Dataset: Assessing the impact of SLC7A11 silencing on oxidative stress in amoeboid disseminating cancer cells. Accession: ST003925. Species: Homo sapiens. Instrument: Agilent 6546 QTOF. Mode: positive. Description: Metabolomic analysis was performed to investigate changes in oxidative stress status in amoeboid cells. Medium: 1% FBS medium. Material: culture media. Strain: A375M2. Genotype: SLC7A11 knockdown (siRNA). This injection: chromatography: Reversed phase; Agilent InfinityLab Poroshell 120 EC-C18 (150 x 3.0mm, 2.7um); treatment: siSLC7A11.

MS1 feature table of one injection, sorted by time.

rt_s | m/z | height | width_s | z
515 | 176.969 | 1.6e4 | 14 | -
515 | 297.085 | 1.4e4 | 5 | -
515 | 446.115 | 1.3e4 | 5 | 2
515 | 349.107 | 1.2e4 | 11 | -
515 | 333.149 | 1.1e4 | 4 | -
515 | 450.154 | 9.9e3 | 11 | -
515 | 418.171 | 9.9e3 | 5 | -
515 | 242.098 | 9.5e3 | 11 | -
515 | 246.932 | 9.4e3 | 16 | -
515 | 376.890 | 6.7e3 | 14 | -
516 | 130.049 | 3.4e4 | 5 | -
516 | 143.080 | 2.8e4 | 5 | -
516 | 124.074 | 2.7e4 | 5 | -
516 | 181.095 | 2.5e4 | 6 | -
516 | 427.089 | 2.3e4 | 5 | -
516 | 156.064 | 2.2e4 | 5 | -
516 | 438.194 | 2.0e4 | 5 | 1
516 | 246.045 | 2.0e4 | 4 | -
516 | 361.078 | 2.0e4 | 5 | -
516 | 248.060 | 1.9e4 | 5 | -
516 | 586.102 | 1.8e4 | 6 | -
516 | 537.131 | 1.6e4 | 6 | -
516 | 364.094 | 1.6e4 | 4 | 1
516 | 561.059 | 1.5e4 | 6 | 2
516 | 261.142 | 1.5e4 | 6 | -
516 | 132.101 | 1.4e4 | 5 | -
516 | 509.136 | 1.4e4 | 5 | -
516 | 142.031 | 1.4e4 | 5 | -
516 | 110.059 | 1.3e4 | 5 | -
516 | 247.053 | 1.2e4 | 4 | -
516 | 791.219 | 1.2e4 | 5 | -
516 | 434.124 | 1.2e4 | 5 | 2
516 | 450.100 | 1.1e4 | 4 | -
516 | 890.233 | 1.1e4 | 7 | -
516 | 396.114 | 1.1e4 | 5 | -
516 | 170.079 | 1.0e4 | 4 | -
516 | 180.035 | 9.0e3 | 5 | -
516 | 238.022 | 8.9e3 | 5 | -
516 | 227.100 | 8.4e3 | 5 | -
516 | 681.176 | 8.1e3 | 5 | -
516 | 327.061 | 7.5e3 | 7 | -
516 | 182.050 | 7.5e3 | 6 | -
516 | 140.015 | 7.3e3 | 5 | -
516 | 335.103 | 7.0e3 | 4 | -
516 | 436.632 | 6.9e3 | 5 | -
516 | 614.164 | 6.6e3 | 4 | -
516 | 1259.122 | 6.3e3 | 7 | -
517 | 468.110 | 2.0e4 | 9 | -
517 | 913.216 | 1.9e4 | 8 | 1
517 | 184.074 | 1.8e4 | 4 | -
517 | 473.078 | 1.4e4 | 7 | 2
517 | 156.079 | 1.0e4 | 4 | -
517 | 1089.178 | 9.1e3 | 8 | 1
517 | 453.603 | 7.8e3 | 4 | -
517 | 202.083 | 6.8e3 | 5 | -
518 | 868.254 | 3.3e4 | 7 | -
518 | 1083.163 | 3.1e4 | 8 | 1
518 | 1067.193 | 1.2e4 | 8 | 1
518 | 585.370 | 1.1e4 | 5 | -
518 | 929.180 | 7.7e3 | 8 | 1
519 | 1105.140 | 1.3e4 | 8 | 1
519 | 1121.111 | 9.5e3 | 8 | 1
519 | 1304.386 | 8.4e3 | 8 | 1
519 | 252.863 | 7.4e3 | 8 | -
520 | 152.054 | 2.2e4 | 10 | -
520 | 604.143 | 1.2e4 | 9 | 1
520 | 450.113 | 1.2e4 | 7 | -
520 | 246.024 | 1.0e4 | 10 | -
520 | 138.021 | 8.6e3 | 12 | -
520 | 744.208 | 8.4e3 | 23 | 1
520 | 455.941 | 7.0e3 | 5 | -
521 | 135.969 | 4.8e4 | 9 | -
521 | 399.104 | 4.2e4 | 10 | -
521 | 109.012 | 3.8e4 | 8 | -
521 | 358.001 | 2.3e4 | 8 | 1
521 | 276.019 | 1.3e4 | 7 | 2
521 | 431.106 | 1.3e4 | 15 | 1
521 | 164.088 | 1.2e4 | 11 | -
521 | 258.004 | 1.1e4 | 9 | -
521 | 124.059 | 1.1e4 | 9 | -
521 | 136.006 | 1.0e4 | 8 | -
521 | 613.013 | 9.6e3 | 7 | -
521 | 571.909 | 7.4e3 | 8 | -
521 | 353.098 | 7.2e3 | 9 | -
521 | 616.183 | 7.1e3 | 7 | -
521 | 461.957 | 7.0e3 | 6 | -
521 | 502.084 | 7.0e3 | 8 | -
521 | 656.062 | 6.8e3 | 24 | -
521 | 111.010 | 6.7e3 | 7 | -
521 | 409.939 | 6.6e3 | 7 | -
522 | 356.011 | 4.0e4 | 10 | 1
522 | 284.007 | 3.8e4 | 7 | 2
522 | 164.000 | 2.9e4 | 9 | -
522 | 631.158 | 2.6e4 | 8 | 1
522 | 120.011 | 1.9e4 | 9 | -
522 | 166.016 | 1.8e4 | 12 | -
522 | 122.044 | 1.5e4 | 11 | -
522 | 152.037 | 1.4e4 | 10 | -
522 | 122.026 | 1.4e4 | 9 | -
522 | 150.039 | 1.3e4 | 10 | -
